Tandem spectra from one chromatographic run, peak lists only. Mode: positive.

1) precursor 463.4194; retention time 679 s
226.951 (100), 158.963 (35), 90.978 (23), 461.331 (17), 377.827 (16), 461.401 (16), 349.710 (15), 196.801 (15), 385.232 (15), 159.964 (15), 223.206 (14), 389.219 (13), 400.286 (13), 218.121 (13), 345.214 (13), 461.452 (13), 151.823 (13), 460.303 (13), 325.169 (12), 362.917 (12), 393.202 (12), 428.800 (12), 455.973 (11), 461.322 (11), 190.968 (11), 394.223 (11), 461.803 (11), 150.033 (10), 241.173 (10), 402.263 (10), 461.281 (10)

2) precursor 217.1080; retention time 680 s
217.105 (100), 215.128 (22), 107.082 (6), 215.095 (5), 187.097 (5)

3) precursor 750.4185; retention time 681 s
709.378 (100), 747.845 (44), 746.846 (30), 711.381 (29), 710.386 (28), 712.383 (27), 226.952 (27), 693.359 (20), 748.861 (18), 713.379 (13), 494.558 (12), 495.587 (10), 487.194 (9), 747.429 (9), 747.553 (9), 457.255 (9), 511.988 (8), 709.596 (8), 748.422 (8), 625.239 (8), 132.984 (8), 320.855 (8), 748.515 (8), 393.202 (7), 570.723 (7), 119.088 (7), 449.235 (7), 475.218 (7), 548.261 (7), 653.277 (7), 696.280 (7), 90.976 (7), 388.845 (7), 695.341 (7), 367.035 (7), 502.196 (7)

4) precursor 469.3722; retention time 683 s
469.366 (100), 467.538 (35), 466.533 (24), 466.816 (9), 467.289 (8), 466.488 (7), 421.153 (7), 226.952 (6), 129.987 (6), 387.219 (5), 352.813 (5), 467.328 (5), 466.314 (5), 212.175 (5), 215.081 (5), 228.235 (5), 260.138 (4), 467.823 (4), 428.145 (4), 430.979 (4), 442.256 (4), 113.947 (4), 155.107 (4), 411.319 (4), 261.816 (4)

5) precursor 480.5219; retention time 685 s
480.516 (100), 256.263 (9), 226.950 (2), 441.297 (2), 228.235 (2), 477.393 (2), 284.297 (2), 343.128 (2), 257.266 (2), 102.095 (2), 135.081 (2), 106.952 (2), 177.855 (2), 424.106 (2), 422.878 (2), 174.805 (2), 438.451 (2), 478.498 (2), 130.125 (2), 242.303 (2), 313.713 (1), 381.682 (1), 437.340 (1), 452.768 (1), 189.054 (1), 312.327 (1), 191.180 (1), 233.043 (1), 386.765 (1), 107.088 (1), 259.278 (1), 327.056 (1), 440.337 (1), 462.530 (1), 281.908 (1), 229.231 (1)

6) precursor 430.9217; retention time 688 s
226.950 (100), 158.963 (14), 429.317 (10), 227.956 (6), 429.216 (6), 162.162 (5), 362.920 (5), 190.905 (5), 153.049 (5), 294.937 (5), 106.032 (4), 415.262 (4)

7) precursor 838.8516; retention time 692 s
226.952 (100), 566.893 (31), 702.865 (28), 158.965 (27), 430.915 (22), 770.849 (19), 634.874 (15), 362.925 (13), 835.770 (10), 585.442 (10), 703.857 (9), 175.954 (8), 456.252 (8), 838.847 (7), 227.960 (7), 368.776 (6), 405.920 (6), 253.058 (6), 817.645 (6), 431.983 (6), 635.870 (6), 836.503 (6), 272.147 (6), 363.244 (6), 426.101 (6), 480.551 (6), 485.379 (6), 522.617 (6), 772.858 (6), 434.983 (6), 552.392 (6), 770.608 (6), 265.967 (5), 395.262 (5), 421.222 (5), 835.565 (5)

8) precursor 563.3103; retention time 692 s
226.952 (100), 362.927 (99), 158.967 (94), 294.938 (41), 430.916 (38), 535.263 (29), 536.275 (28), 435.256 (27), 300.254 (26), 561.403 (26), 561.312 (23), 447.265 (21), 425.128 (19), 185.047 (19), 534.439 (18), 173.097 (17), 327.337 (17), 462.241 (17), 296.339 (16), 350.805 (16), 244.134 (16), 486.753 (16), 560.429 (16), 97.011 (16), 256.256 (16), 447.223 (16), 523.559 (16), 134.033 (15), 498.887 (15), 251.225 (15), 430.409 (15), 227.953 (15), 284.282 (15), 292.954 (15), 388.383 (15), 424.521 (15)

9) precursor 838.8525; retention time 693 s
226.953 (100), 430.914 (48), 566.890 (42), 702.862 (30), 362.927 (28), 634.877 (23), 158.962 (16), 494.564 (14), 498.900 (12), 294.938 (10), 703.883 (10), 469.922 (10), 704.867 (10), 317.202 (9), 431.905 (8), 563.284 (8), 539.818 (8), 364.939 (8), 772.485 (8), 297.983 (7), 480.530 (7), 69.005 (7), 359.160 (7), 605.459 (7), 734.929 (7), 336.923 (7), 673.522 (7), 330.810 (6), 523.591 (6), 698.489 (6), 505.038 (6), 511.485 (6), 655.398 (6), 770.843 (6), 227.947 (6), 235.130 (6)

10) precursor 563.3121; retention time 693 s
563.304 (100), 362.927 (41), 226.953 (37), 430.912 (35), 158.965 (35), 294.939 (13), 561.400 (12), 561.290 (11), 301.217 (10), 535.280 (10), 435.255 (10), 560.564 (10), 229.961 (10), 436.262 (10), 447.216 (9), 433.215 (9), 466.391 (9), 527.076 (9), 352.896 (9), 506.278 (9), 486.402 (8), 461.238 (8), 476.238 (8), 448.275 (8), 474.264 (8), 122.097 (8), 184.890 (8), 242.889 (8), 378.141 (8), 520.576 (7), 268.299 (7), 147.118 (7), 479.304 (7), 517.267 (7), 498.471 (7), 434.252 (7)

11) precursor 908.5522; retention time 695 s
226.951 (100), 702.864 (53), 770.848 (33), 362.927 (29), 634.872 (28), 430.919 (26), 566.893 (24), 494.567 (19), 522.601 (16), 771.853 (16), 823.490 (15), 635.878 (13), 840.853 (13), 158.969 (13), 498.907 (12), 831.590 (12), 636.875 (11), 238.913 (11), 824.477 (11), 243.951 (10), 905.565 (10), 825.491 (10), 185.134 (9), 304.973 (9), 321.873 (9), 904.581 (9), 594.957 (9), 303.193 (9), 567.899 (9), 641.111 (9), 669.473 (9), 294.945 (8), 420.887 (8), 431.918 (8), 493.286 (8), 611.389 (8)

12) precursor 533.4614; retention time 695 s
256.265 (100), 226.951 (90), 531.292 (82), 398.367 (55), 284.293 (51), 531.555 (50), 531.379 (47), 129.983 (46), 310.307 (45), 484.657 (45), 508.501 (44), 320.792 (42), 329.234 (42), 205.891 (41), 227.983 (41), 196.129 (39), 301.266 (38), 420.671 (37), 227.950 (36), 303.085 (36), 178.091 (36), 228.959 (36), 422.163 (35), 495.308 (35), 222.885 (34), 308.336 (34), 284.322 (33), 362.937 (33), 430.916 (33), 353.371 (31), 251.806 (30), 266.285 (30), 166.092 (29), 346.791 (29), 387.741 (29), 400.373 (29)

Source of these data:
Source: Cyanobacteria
Instrument: maXis
Preparation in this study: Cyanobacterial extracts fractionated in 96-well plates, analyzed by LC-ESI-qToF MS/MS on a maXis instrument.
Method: LC-ESI-qToF MS/MS, maXis
Dataset: Cyanobacteria
Repository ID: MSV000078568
